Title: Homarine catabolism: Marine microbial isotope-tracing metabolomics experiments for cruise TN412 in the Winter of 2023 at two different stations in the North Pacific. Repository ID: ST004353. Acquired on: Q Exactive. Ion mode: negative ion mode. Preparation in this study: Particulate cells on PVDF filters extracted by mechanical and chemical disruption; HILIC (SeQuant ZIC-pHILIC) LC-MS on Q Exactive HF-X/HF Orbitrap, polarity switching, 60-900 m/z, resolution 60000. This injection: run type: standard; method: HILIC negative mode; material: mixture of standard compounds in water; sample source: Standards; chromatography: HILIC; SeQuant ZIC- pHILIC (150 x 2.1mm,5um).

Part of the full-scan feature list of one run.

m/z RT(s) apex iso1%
189.078 27 5.8e4 -
90.009 27 5.1e4 -
198.078 27 3.9e4 -
133.040 28 3.2e4 -
133.032 28 3.0e4 -
177.078 28 6.1e4 -
134.071 29 8.1e4 -
149.046 29 6.1e4 -
121.040 29 6.0e4 -
107.037 29 4.6e4 -
114.935 30 5.6e4 -
151.039 31 3.3e4 -
166.957 33 2.6e4 -
222.970 34 3.9e4 -
78.918 35 2.6e4 -
95.979 37 4.7e4 -
215.009 37 3.8e4 -
96.976 37 2.2e4 -
145.122 38 4.5e4 -
239.113 39 2.4e4 -
141.001 40 1.3e5 -
157.051 41 1.2e5 -
90.009 41 6.4e4 -
93.008 41 6.3e4 -
187.062 41 2.9e4 -
171.067 42 8.3e4 -
211.278 42 4.0e4 -
212.017 43 5.1e4 -
221.154 43 3.7e4 -
75.993 43 3.6e4 -
157.012 44 3.4e4 -
109.941 45 5.3e4 -
246.930 45 2.5e4 -
96.959 46 4.0e4 -
99.044 46 3.9e4 -
122.071 47 5.2e4 -
170.996 48 5.3e4 -
145.051 49 1.6e5 -
82.029 49 1.6e5 -
110.035 49 1.5e5 -
61.002 49 1.5e5 -
123.055 49 1.3e5 -
111.055 49 1.2e5 -
118.040 49 1.2e5 -
148.051 49 1.1e5 -
124.051 49 1.1e5 -
122.035 49 1.0e5 -
159.067 49 9.8e4 -
96.056 49 8.5e4 -
177.078 49 8.0e4 -
97.040 49 7.2e4 -
96.008 49 6.6e4 -
67.029 49 6.0e4 -
162.067 49 5.8e4 -
144.056 49 5.7e4 -
149.046 49 5.6e4 -
108.019 49 5.0e4 -
69.008 49 4.4e4 -
104.024 49 4.3e4 -
198.078 49 3.4e4 -
94.037 49 3.1e4 -
312.012 49 2.6e4 -
138.066 50 9.5e4 -
108.056 50 8.4e4 -
135.067 50 5.1e4 -
116.024 50 4.9e4 -
125.035 50 4.5e4 -
189.078 50 4.5e4 -
114.935 52 6.6e4 -
172.062 53 5.6e4 -
162.078 53 4.9e4 -
221.155 53 2.6e4 -
99.044 55 3.3e4 -
116.933 55 3.0e4 -
151.039 56 3.8e4 -
215.009 56 3.1e4 -
186.078 60 9.1e4 -
177.078 60 7.8e4 -
90.009 60 7.4e4 -
175.062 60 7.4e4 -
122.071 60 3.7e4 -
63.991 60 2.5e4 -
173.083 61 5.7e4 -
67.029 61 4.7e4 -
222.970 61 2.3e4 -
130.040 64 1.4e5 -
198.078 64 3.8e4 -
202.073 64 2.4e4 -
283.630 65 4.3e4 -
117.091 65 9.8e4 -
87.008 66 3.8e4 -
61.017 67 1.7e5 -
74.024 67 4.2e4 -
76.990 67 3.4e4 -
117.928 67 3.4e4 -
61.027 68 8.0e4 -
114.019 68 4.6e4 -
136.051 69 1.2e5 -
93.008 69 4.5e4 -
125.035 69 3.8e4 -
96.976 69 3.7e4 -
94.029 69 3.4e4 -
130.040 70 1.1e5 -
135.067 70 4.9e4 -
96.008 70 3.0e4 -
71.013 71 5.3e4 -
172.062 71 4.5e4 -
129.055 71 3.8e4 -
67.029 73 6.7e4 -
161.082 73 3.8e4 -
325.185 74 3.6e4 -
311.169 74 3.6e4 -
162.959 76 3.4e4 -
198.078 77 6.0e4 -
144.056 77 5.4e4 -
121.040 77 5.2e4 -
221.155 77 4.0e4 -
116.024 77 3.9e4 -
78.918 77 2.6e4 -
61.027 77 7.1e4 -
94.037 77 2.6e4 -
112.984 78 3.0e4 -
123.968 78 2.7e4 -
99.044 80 3.9e4 -
90.970 81 4.4e4 -
116.933 82 2.2e4 -
111.055 83 1.7e5 -
163.062 83 1.4e5 -
130.040 83 1.4e5 -
150.066 83 1.4e5 -
95.024 83 1.3e5 -
147.067 83 1.2e5 -
124.051 83 1.1e5 -
186.078 83 1.1e5 -
159.067 83 9.2e4 -
97.040 83 8.1e4 -
239.067 83 7.7e4 -
200.094 83 3.6e4 -
135.055 83 3.4e4 -
136.051 84 1.6e5 -
123.055 84 1.5e5 -
133.051 84 1.4e5 -
110.035 84 1.2e5 -
138.066 84 1.0e5 -
189.078 84 6.4e4 -
137.035 84 6.2e4 -
90.009 84 5.8e4 -
135.067 84 5.4e4 -
114.019 84 5.1e4 -
211.278 84 4.1e4 -
74.024 84 3.5e4 -
80.916 85 3.8e4 -
212.876 86 3.9e4 -
82.960 86 3.2e4 -
273.077 86 2.6e4 -
205.159 87 1.6e5 -
151.039 87 4.5e4 -
215.009 87 4.1e4 -
115.003 87 3.1e4 -
89.013 87 3.0e4 -
88.039 88 1.5e5 -
90.970 88 4.0e4 -
184.007 89 3.9e4 -
61.027 90 6.6e4 -
149.046 90 4.4e4 -
248.902 90 2.4e4 -
96.008 91 3.2e4 -
105.045 92 1.6e5 -
110.035 92 1.5e5 -
136.051 92 1.5e5 -
131.035 92 1.1e5 -
146.071 92 6.5e4 -
67.029 92 5.8e4 -
222.970 92 3.1e4 -
93.008 92 2.7e4 -
118.040 93 1.1e5 -
177.078 93 5.5e4 -
122.071 93 4.1e4 -
72.008 93 3.9e4 -
157.051 94 8.3e4 -
90.009 94 3.9e4 -
202.073 94 2.4e4 -
100.039 95 4.9e4 -
117.018 95 4.0e4 -
212.876 95 3.4e4 -
160.051 95 2.7e4 -
61.004 96 5.2e4 -
283.629 96 4.0e4 -
214.080 97 1.6e5 -
149.009 97 6.1e4 -
166.040 98 5.7e4 -
171.138 99 7.6e4 -
125.035 99 4.5e4 -
311.169 99 4.1e4 -
61.017 100 1.1e5 -
153.019 100 1.0e5 -
80.916 100 3.3e4 -
116.933 100 3.2e4 -
123.918 100 2.8e4 -
172.062 101 4.8e4 -
